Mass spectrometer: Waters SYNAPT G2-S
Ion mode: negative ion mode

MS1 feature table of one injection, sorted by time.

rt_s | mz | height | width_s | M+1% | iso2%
205 | 267.157 | 6.5e2 | 57 | - | -
205 | 163.075 | 5.6e2 | 28 | - | -
205 | 511.169 | 3.7e2 | 37 | - | -
209 | 162.023 | 2.0e3 | 28 | - | -
209 | 407.185 | 1.5e3 | 28 | - | -
209 | 439.075 | 1.4e3 | 15 | - | -
209 | 128.035 | 1.2e3 | 45 | - | -
214 | 495.214 | 1.8e3 | 17 | - | -
214 | 446.178 | 1.4e3 | 20 | - | -
214 | 131.036 | 1.3e3 | 25 | - | -
214 | 493.160 | 8.7e2 | 32 | - | -
214 | 318.134 | 7.0e2 | 40 | - | -
214 | 151.075 | 4.8e2 | 17 | - | -
214 | 360.168 | 4.8e2 | 53 | - | -
214 | 253.142 | 3.2e2 | 64 | - | -
217 | 523.193 | 1.8e3 | 28 | - | -
217 | 267.119 | 1.6e3 | 20 | - | -
217 | 251.127 | 1.5e3 | 32 | - | -
217 | 429.039 | 1.5e3 | 28 | - | -
217 | 523.168 | 9.8e2 | 12 | - | -
217 | 285.168 | 9.5e2 | 68 | - | -
217 | 315.140 | 9.1e2 | 53 | - | -
217 | 283.151 | 8.7e2 | 48 | - | -
217 | 217.046 | 8.2e2 | 20 | - | -
217 | 330.131 | 6.9e2 | 25 | - | -
217 | 297.167 | 5.5e2 | 45 | - | -
217 | 527.113 | 4.9e2 | 33 | - | -
222 | 415.153 | 2.1e3 | 17 | - | -
222 | 225.111 | 1.5e3 | 17 | - | -
222 | 433.162 | 4.8e2 | 25 | - | -
225 | 171.102 | 2.1e3 | 20 | - | -
225 | 532.163 | 1.0e3 | 45 | - | -
225 | 419.149 | 9.8e2 | 17 | - | -
225 | 467.145 | 9.8e2 | 57 | - | -
225 | 235.095 | 9.6e2 | 12 | - | -
225 | 647.217 | 8.0e2 | 44 | - | -
225 | 181.122 | 6.9e2 | 20 | - | -
225 | 469.156 | 6.1e2 | 28 | - | -
225 | 339.137 | 4.4e2 | 32 | - | -
230 | 359.165 | 2.1e3 | 82 | - | -
230 | 407.129 | 1.5e3 | 15 | - | -
230 | 483.128 | 1.4e3 | 25 | - | -
230 | 392.175 | 1.1e3 | 20 | - | -
230 | 497.096 | 8.3e2 | 40 | - | -
230 | 515.199 | 8.3e2 | 62 | - | -
230 | 247.094 | 6.1e2 | 28 | - | -
234 | 441.167 | 1.4e3 | 17 | - | -
234 | 289.163 | 1.4e3 | 57 | - | -
234 | 311.144 | 1.3e3 | 12 | - | -
234 | 467.171 | 1.3e3 | 24 | - | -
234 | 196.096 | 7.7e2 | 28 | - | -
234 | 393.206 | 5.2e2 | 37 | - | -
234 | 317.193 | 4.8e2 | 48 | - | -
234 | 435.215 | 4.0e2 | 53 | - | -
234 | 489.088 | 2.7e2 | 37 | - | -
237 | 483.176 | 8.2e2 | 48 | - | -
237 | 291.122 | 8.1e2 | 12 | - | -
237 | 251.087 | 5.0e2 | 20 | - | -
237 | 249.112 | 3.3e2 | 24 | - | -
242 | 457.199 | 1.3e3 | 28 | - | -
242 | 153.091 | 1.2e3 | 17 | - | -
242 | 387.068 | 1.1e3 | 17 | - | -
242 | 316.117 | 1.0e3 | 52 | - | -
242 | 269.099 | 9.0e2 | 25 | - | -
242 | 441.130 | 8.3e2 | 52 | - | -
242 | 471.141 | 6.0e2 | 28 | - | -
242 | 467.111 | 4.1e2 | 53 | - | -
245 | 322.128 | 1.8e3 | 17 | - | -
245 | 295.112 | 1.2e3 | 65 | - | -
245 | 309.128 | 9.3e2 | 25 | - | -
245 | 537.144 | 8.2e2 | 32 | - | -
245 | 257.136 | 5.3e2 | 73 | - | -
245 | 348.141 | 5.3e2 | 41 | - | -
245 | 180.972 | 4.6e2 | 57 | - | -
245 | 289.882 | 4.2e2 | 48 | - | -
245 | 334.153 | 3.7e2 | 72 | - | -
250 | 397.143 | 1.6e3 | 17 | - | -
250 | 215.127 | 4.9e2 | 20 | - | -
254 | 471.215 | 2.0e3 | 20 | - | -
254 | 429.130 | 1.7e3 | 25 | - | -
254 | 481.235 | 1.3e3 | 45 | - | -
254 | 387.124 | 7.2e2 | 17 | - | -
254 | 607.224 | 6.0e2 | 23 | - | -
254 | 111.008 | 5.6e2 | 48 | - | -
254 | 287.183 | 4.3e2 | 37 | - | -
258 | 259.025 | 1.9e3 | 12 | - | -
258 | 318.135 | 1.3e3 | 12 | - | -
258 | 428.194 | 1.3e3 | 20 | - | -
258 | 341.119 | 1.1e3 | 15 | - | -
258 | 421.105 | 1.1e3 | 45 | - | -
258 | 495.180 | 1.0e3 | 20 | - | -
258 | 117.928 | 4.1e2 | 45 | - | -
258 | 475.156 | 3.5e2 | 15 | - | -
258 | 444.151 | 3.4e2 | 28 | - | -
262 | 445.164 | 1.1e3 | 20 | - | -
262 | 473.174 | 8.7e2 | 15 | - | -
262 | 575.185 | 7.6e2 | 24 | - | -
262 | 521.153 | 3.4e2 | 15 | - | -
262 | 329.155 | 2.6e2 | 37 | - | -
265 | 475.209 | 2.0e3 | 20 | - | -
